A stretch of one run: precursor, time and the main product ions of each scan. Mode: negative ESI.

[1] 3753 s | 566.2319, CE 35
471.706,1.000
435.188,0.940
465.385,0.933
487.391,0.752
548.595,0.734
269.947,0.476
419.091,0.387
226.286,0.384
523.233,0.354
277.344,0.309

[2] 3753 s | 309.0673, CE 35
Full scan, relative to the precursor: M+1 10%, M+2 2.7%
275.109,1.000
257.060,0.906
291.105,0.649
160.993,0.113
128.936,0.102
181.047,0.086
145.037,0.076
179.110,0.073
213.151,0.061

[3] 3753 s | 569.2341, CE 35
311.084,1.000
309.128,0.555
310.126,0.444
275.046,0.228
257.002,0.227
551.253,0.217
293.149,0.094
550.121,0.074
535.229,0.067
276.114,0.061

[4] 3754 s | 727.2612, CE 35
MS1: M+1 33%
407.300,1.000
683.328,0.263
406.343,0.221
709.223,0.187
389.156,0.137
373.303,0.132
451.187,0.120
363.311,0.116
682.186,0.087
243.161,0.061

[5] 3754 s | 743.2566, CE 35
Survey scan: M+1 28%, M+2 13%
699.429,1.000
725.312,0.945
407.228,0.348
681.358,0.249
373.072,0.238
325.279,0.207
525.144,0.173
355.200,0.155
698.761,0.146
363.241,0.136

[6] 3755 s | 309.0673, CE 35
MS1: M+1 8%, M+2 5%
275.180,1.000
257.056,0.952
291.090,0.673
160.985,0.133
179.058,0.100
180.974,0.096
129.056,0.096
144.967,0.093
256.249,0.092
213.111,0.067

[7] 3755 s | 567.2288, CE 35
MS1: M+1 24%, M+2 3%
311.141,1.000
309.132,0.726
310.172,0.503
275.076,0.271
257.058,0.240
551.370,0.102
293.185,0.100
181.003,0.085
439.236,0.072
276.206,0.063

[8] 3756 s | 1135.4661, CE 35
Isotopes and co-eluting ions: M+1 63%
1117.613,1.000
939.134,0.506
983.735,0.495
1037.614,0.472
663.341,0.419
876.739,0.380
1090.335,0.367
1071.611,0.349
1005.621,0.349
542.380,0.243

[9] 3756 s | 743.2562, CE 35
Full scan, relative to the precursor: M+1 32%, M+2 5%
699.311,1.000
725.263,0.760
407.212,0.302
525.089,0.217
681.261,0.209
363.234,0.152
373.248,0.124
655.363,0.099
325.250,0.093
613.328,0.092

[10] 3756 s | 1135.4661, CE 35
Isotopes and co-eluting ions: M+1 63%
1018.250,1.000
942.483,0.926
756.132,0.867
1117.407,0.604
1107.951,0.569
693.598,0.456
960.458,0.425
1118.653,0.365
1111.299,0.308
1006.352,0.217

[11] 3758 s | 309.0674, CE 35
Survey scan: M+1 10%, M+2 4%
275.121,1.000
257.122,0.963
291.085,0.757
161.016,0.112
129.030,0.090
145.020,0.088
178.982,0.083
274.237,0.081
180.991,0.074
213.127,0.051

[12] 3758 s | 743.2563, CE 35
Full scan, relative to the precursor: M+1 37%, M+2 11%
699.335,1.000
725.289,0.642
407.196,0.409
681.396,0.193
363.072,0.129
655.283,0.118
373.296,0.105
325.134,0.104
613.249,0.101
698.669,0.089

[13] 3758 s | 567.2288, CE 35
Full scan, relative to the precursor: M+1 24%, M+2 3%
311.061,1.000
310.132,0.665
309.152,0.599
257.094,0.240
275.153,0.206
551.355,0.143
181.060,0.084
293.311,0.076
276.083,0.071
212.955,0.057

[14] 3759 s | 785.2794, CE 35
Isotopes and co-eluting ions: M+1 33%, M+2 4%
742.389,1.000
510.313,0.870
768.315,0.863
509.240,0.739
769.349,0.681
492.323,0.570
743.383,0.544
752.445,0.447
511.358,0.422
491.222,0.409

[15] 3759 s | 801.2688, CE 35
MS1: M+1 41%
783.346,1.000
509.198,0.841
491.292,0.524
379.166,0.312
749.451,0.301
782.508,0.297
767.350,0.225
671.359,0.218
508.309,0.199
475.255,0.162

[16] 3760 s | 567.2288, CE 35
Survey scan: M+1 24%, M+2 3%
309.121,1.000
275.060,0.159
257.191,0.117
291.115,0.083
549.351,0.054

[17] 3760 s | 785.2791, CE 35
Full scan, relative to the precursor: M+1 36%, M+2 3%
742.383,1.000
768.289,0.908
509.253,0.848
510.275,0.848
743.387,0.812
769.431,0.757
491.228,0.465
492.257,0.387
511.271,0.348
753.421,0.230

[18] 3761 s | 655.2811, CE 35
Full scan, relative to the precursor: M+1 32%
397.170,1.000
345.280,0.105
217.073,0.065
363.225,0.061
637.222,0.042
379.352,0.040

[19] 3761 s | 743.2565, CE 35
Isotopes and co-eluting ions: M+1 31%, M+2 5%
700.313,1.000
726.299,0.628
570.031,0.142
682.536,0.128
408.282,0.118
355.214,0.097
363.189,0.095
325.054,0.074
582.428,0.072
596.009,0.070

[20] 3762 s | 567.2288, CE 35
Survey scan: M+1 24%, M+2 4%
309.097,1.000
275.154,0.121
257.110,0.102
291.059,0.065

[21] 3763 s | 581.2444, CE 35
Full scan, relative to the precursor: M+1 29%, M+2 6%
323.199,1.000
563.481,0.274
537.341,0.233
289.146,0.228
485.169,0.112
271.239,0.090
521.442,0.078
451.101,0.048
255.159,0.047
548.956,0.047

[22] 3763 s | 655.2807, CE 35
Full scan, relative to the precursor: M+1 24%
397.245,1.000
217.099,0.082
345.225,0.080
379.217,0.061
363.295,0.055
637.338,0.042

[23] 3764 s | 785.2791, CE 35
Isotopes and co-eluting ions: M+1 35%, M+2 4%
768.372,1.000
742.354,0.997
743.355,0.733
510.244,0.695
509.235,0.643
769.397,0.555
491.270,0.492
492.289,0.409
752.401,0.375
511.228,0.304

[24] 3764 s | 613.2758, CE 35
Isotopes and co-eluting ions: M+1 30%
537.234,1.000
581.245,0.230
243.180,0.147
383.089,0.146
594.956,0.072
223.083,0.046
536.082,0.040

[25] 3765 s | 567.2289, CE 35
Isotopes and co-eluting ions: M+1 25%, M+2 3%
309.058,1.000
257.018,0.113
275.071,0.107
291.085,0.049

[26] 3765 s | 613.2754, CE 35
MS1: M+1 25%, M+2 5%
537.331,1.000
581.194,0.269
536.651,0.204
243.145,0.188
383.188,0.173
265.279,0.080
325.117,0.077
579.970,0.061
509.445,0.061
337.299,0.048

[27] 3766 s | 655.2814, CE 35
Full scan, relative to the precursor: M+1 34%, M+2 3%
397.234,1.000
345.180,0.062
379.230,0.061
363.027,0.061
217.117,0.043

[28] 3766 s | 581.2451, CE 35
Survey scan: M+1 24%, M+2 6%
323.146,1.000
563.353,0.268
289.174,0.125
427.366,0.108
409.212,0.102
501.503,0.099
547.313,0.097
271.268,0.085
537.596,0.078
485.430,0.078

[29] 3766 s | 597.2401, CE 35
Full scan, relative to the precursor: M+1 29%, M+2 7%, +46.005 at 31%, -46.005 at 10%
321.218,1.000
275.130,0.731
306.960,0.412
579.259,0.249
257.156,0.237
553.450,0.175
565.299,0.098
289.097,0.095
467.318,0.077
535.644,0.074

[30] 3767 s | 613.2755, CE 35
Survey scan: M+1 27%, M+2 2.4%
537.273,1.000
580.987,0.184
243.048,0.172
383.218,0.128
325.189,0.064
581.694,0.052
595.350,0.042
174.070,0.042

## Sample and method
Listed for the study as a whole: Petroselinum crispum, blank sample
Instrument: LTQ-FT (Thermo Fisher Scientific)
This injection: tissue: root; organism: Petroselinum crispum; cultivar: Paramount; treatment: cultivation shelf grown, 15N labeled
Study: LC-MS analysis of parsley
